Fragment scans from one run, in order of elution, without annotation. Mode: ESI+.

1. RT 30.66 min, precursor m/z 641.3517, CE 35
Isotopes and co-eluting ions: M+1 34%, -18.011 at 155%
mz,intensity
195.1267,10
260.2194,7
292.1474,5
397.3142,26
429.2516,100
432.1826,5
436.2162,6
448.3173,31
461.2698,6
466.1481,13
597.2859,20
598.2299,12
605.7921,4
609.2860,24
613.1821,97
614.2599,19
623.2822,35

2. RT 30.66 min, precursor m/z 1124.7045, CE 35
mz,intensity
995.5854,8
1065.7126,15
1066.6301,100
1106.5540,24

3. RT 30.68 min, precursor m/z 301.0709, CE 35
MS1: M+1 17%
mz,intensity
286.0878,100

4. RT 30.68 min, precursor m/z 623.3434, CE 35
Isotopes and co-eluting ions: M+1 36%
mz,intensity
193.1680,5
209.1540,7
211.2310,15
267.1086,11
269.2216,13
283.1534,9
285.2513,9
301.2963,7
337.0965,4
339.2606,9
355.3137,11
377.3143,5
379.2617,4
395.3094,9
411.3033,22
443.4285,6
461.3597,55
477.4134,6
479.3127,37
495.3870,7
503.2886,12
515.4416,4
527.3035,5
541.2868,4
545.2234,7
549.1822,4
551.3237,10
557.4852,8
559.2584,4
569.3647,31
587.2689,64
605.2793,100
608.2505,5

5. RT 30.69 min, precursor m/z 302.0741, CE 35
mz,intensity
286.2906,10
287.1369,100

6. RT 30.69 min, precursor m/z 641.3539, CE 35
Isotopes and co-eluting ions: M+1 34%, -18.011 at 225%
mz,intensity
195.0949,6
260.1697,6
292.2731,14
397.1857,29
429.3376,100
436.1899,9
448.1006,30
461.2374,8
466.2402,6
597.2122,22
598.0604,6
599.1920,4
608.2846,10
609.2957,32
613.2676,85
614.2978,5
623.2413,68
626.0007,5

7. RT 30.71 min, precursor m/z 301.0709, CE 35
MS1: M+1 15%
mz,intensity
286.1081,100
287.2117,5

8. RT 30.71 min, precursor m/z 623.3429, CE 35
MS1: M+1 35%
mz,intensity
193.1492,7
211.1623,10
267.2021,11
269.2864,7
283.2145,13
285.2871,7
301.2164,4
303.3072,4
339.2571,6
355.1934,8
377.1819,4
393.1848,6
395.1828,12
411.1439,20
443.3601,7
461.3527,50
477.3647,4
479.3079,36
495.1644,4
503.3377,7
527.2881,9
545.2493,6
551.4561,8
557.3376,8
569.3696,31
587.2908,52
605.2396,100

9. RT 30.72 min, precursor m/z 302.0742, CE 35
mz,intensity
286.2034,10
287.1013,100

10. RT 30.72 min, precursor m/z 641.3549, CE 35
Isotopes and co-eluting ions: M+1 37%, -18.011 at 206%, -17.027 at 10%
mz,intensity
195.0414,16
260.2391,11
292.0949,7
397.2559,22
429.1866,100
448.2188,33
466.0509,7
544.7642,5
581.3014,6
582.1839,5
597.1793,16
609.3217,38
613.2049,76
614.3865,7
623.1777,41

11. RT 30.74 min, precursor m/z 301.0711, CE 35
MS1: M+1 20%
mz,intensity
286.1391,100

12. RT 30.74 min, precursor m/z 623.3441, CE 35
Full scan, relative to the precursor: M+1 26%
mz,intensity
193.2030,5
211.1788,18
267.2649,8
269.2260,10
283.1460,12
285.2615,6
301.2317,7
337.1972,4
339.3314,6
355.1723,8
375.2949,6
377.3142,7
395.3287,12
411.2025,21
443.2039,9
461.2759,63
479.3212,43
495.3690,6
503.3228,8
527.2801,4
531.3510,5
541.3781,4
545.2326,6
551.4537,10
557.2410,7
569.3382,31
575.3212,4
587.3747,51
605.2527,100

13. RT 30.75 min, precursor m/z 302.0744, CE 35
mz,intensity
286.0859,7
287.1167,100

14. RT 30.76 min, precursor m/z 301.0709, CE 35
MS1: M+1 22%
mz,intensity
286.0846,100
287.0735,4

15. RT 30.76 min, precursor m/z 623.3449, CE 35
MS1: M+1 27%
mz,intensity
193.1057,8
209.0527,4
211.1818,12
267.2878,9
269.2086,10
283.2076,16
285.2682,9
301.1427,5
319.1880,4
339.2396,7
355.2297,7
359.2975,4
377.2927,10
379.3152,5
393.1153,5
395.2185,12
411.2947,24
413.0807,4
443.2036,13
461.2893,56
479.3143,41
495.3569,8
497.2209,4
503.2686,9
527.4492,7
541.4098,6
545.3397,10
551.4239,9
557.3590,6
563.1498,6
569.3323,26
587.3431,63
605.2184,100

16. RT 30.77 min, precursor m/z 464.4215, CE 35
mz,intensity
230.2534,100
446.3585,5

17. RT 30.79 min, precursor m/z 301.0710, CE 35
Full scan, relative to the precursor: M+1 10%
mz,intensity
286.0687,100
287.2027,5

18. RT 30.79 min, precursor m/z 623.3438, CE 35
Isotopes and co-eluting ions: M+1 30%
mz,intensity
193.0633,7
211.1770,13
267.1812,7
269.1904,7
283.2050,10
285.2799,8
301.1911,5
319.2258,5
337.1537,4
339.2374,6
355.3265,10
377.2317,4
393.2216,5
395.3281,12
411.3633,21
443.3148,6
461.3541,70
479.2870,35
495.3382,6
503.2315,10
509.2901,5
527.3026,8
531.2722,4
541.6122,4
545.3343,6
551.3286,10
557.4219,8
569.4348,25
575.1335,6
587.3144,55
605.3660,100

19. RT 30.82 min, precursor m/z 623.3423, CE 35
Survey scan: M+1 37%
mz,intensity
193.1972,6
195.1994,5
209.2149,6
211.1111,12
267.2554,11
269.1974,8
283.2727,14
285.0885,5
301.2455,6
303.2528,5
337.3077,5
355.2843,10
375.1375,5
377.2883,7
393.2088,6
395.2395,6
411.2378,27
413.3439,6
443.3383,9
459.2263,4
461.3663,77
477.3361,5
479.1954,38
495.3923,9
503.3002,8
513.3517,4
527.2772,8
545.2925,8
551.3530,7
557.3552,10
559.1326,7
569.3414,29
575.2866,5
587.3294,67
604.7032,4
605.4031,100

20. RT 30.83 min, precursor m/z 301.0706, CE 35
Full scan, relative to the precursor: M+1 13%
mz,intensity
286.0762,100

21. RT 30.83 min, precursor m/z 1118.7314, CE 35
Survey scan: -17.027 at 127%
mz,intensity
666.5611,21
705.2659,65
794.1886,86
801.2457,32
804.2477,21
830.2655,50
841.1711,35
907.0308,41
925.2729,8
930.4309,13
955.2426,48
956.1639,15
988.0911,100
1002.4304,63
1100.7063,59

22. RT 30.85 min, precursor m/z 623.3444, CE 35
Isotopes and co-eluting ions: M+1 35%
mz,intensity
193.1592,6
195.1390,4
211.1856,13
267.1954,9
269.1674,7
283.1089,8
285.2821,6
337.2563,5
355.2323,7
375.2163,4
377.1132,5
379.2607,7
395.2324,11
411.1891,21
413.1930,4
443.3810,8
461.3451,62
479.2765,33
485.1999,6
495.3043,6
503.1987,6
545.2870,8
551.2714,5
557.4029,7
569.2201,20
587.3259,54
605.3272,100

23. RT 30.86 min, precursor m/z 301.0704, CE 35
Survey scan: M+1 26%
mz,intensity
286.1021,100

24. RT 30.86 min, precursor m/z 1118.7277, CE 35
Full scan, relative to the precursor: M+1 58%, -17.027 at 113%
mz,intensity
779.2316,47
794.5585,100
903.3547,27
922.5758,21
926.4741,73
1100.8490,27
1117.1599,32

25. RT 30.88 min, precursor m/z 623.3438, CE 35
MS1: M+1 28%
mz,intensity
193.1462,8
195.1015,5
211.1669,11
267.2534,9
269.1839,8
283.1434,8
301.2627,5
337.2362,6
339.3253,6
351.3053,5
355.0292,9
369.2149,4
395.2056,8
411.2229,33
413.1855,5
443.4155,4
461.3230,68
479.2643,36
495.4147,8
503.2299,7
527.4348,5
531.2026,5
539.2980,5
541.3786,8
545.3274,5
549.3529,4
551.2725,13
557.3986,5
569.3229,26
575.2979,4
587.3841,53
591.2303,4
605.2872,100

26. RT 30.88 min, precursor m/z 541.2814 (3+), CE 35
mz,intensity
491.3537,12
509.5129,4
525.5616,7
679.9991,5
736.5466,100

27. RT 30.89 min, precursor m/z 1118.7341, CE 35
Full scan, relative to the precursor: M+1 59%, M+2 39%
mz,intensity
328.1948,19
563.8765,24
809.8302,26
832.5681,100
888.7504,35
1082.0006,41
1100.5803,23

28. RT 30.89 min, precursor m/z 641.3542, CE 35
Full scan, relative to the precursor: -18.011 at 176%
mz,intensity
195.0847,10
260.2820,8
292.3469,8
337.3474,6
397.2877,22
429.2542,100
430.5204,5
436.1539,5
448.2581,22
460.0637,4
466.1153,11
597.1574,18
608.3043,5
609.3221,26
613.2407,64
614.4244,14
623.2874,37

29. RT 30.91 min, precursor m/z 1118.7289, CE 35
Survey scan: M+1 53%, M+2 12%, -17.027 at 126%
mz,intensity
374.4114,54
497.7997,17
592.4821,55
637.5773,14
648.2927,100
682.3954,24
842.1653,77
850.5514,66
880.5240,73
1018.5776,19

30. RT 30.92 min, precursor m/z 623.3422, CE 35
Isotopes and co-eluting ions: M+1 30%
mz,intensity
193.2411,4
195.1559,7
211.2373,12
267.1643,16
269.1519,14
283.1627,9
285.2397,8
301.2958,6
337.1677,5
339.2928,8
355.2240,13
377.3176,4
379.3289,7
395.2115,16
411.2449,38
413.3110,5
435.3040,8
443.3720,14
461.2673,92
473.3412,7
479.3287,54
485.3382,6
497.3045,4
503.2570,12
513.1683,5
527.1893,18
539.2559,4
545.3215,8
549.4592,5
551.2111,19
557.4276,12
559.4501,7
569.3538,39
587.3287,75
591.3383,10
605.2552,100

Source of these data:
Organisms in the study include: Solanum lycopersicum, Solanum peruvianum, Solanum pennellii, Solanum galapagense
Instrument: LTQ-FT (Thermo Fisher Scientific)
Run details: cultivar: LA0716; organism: Solanum pennellii; tissue: fruit
Title: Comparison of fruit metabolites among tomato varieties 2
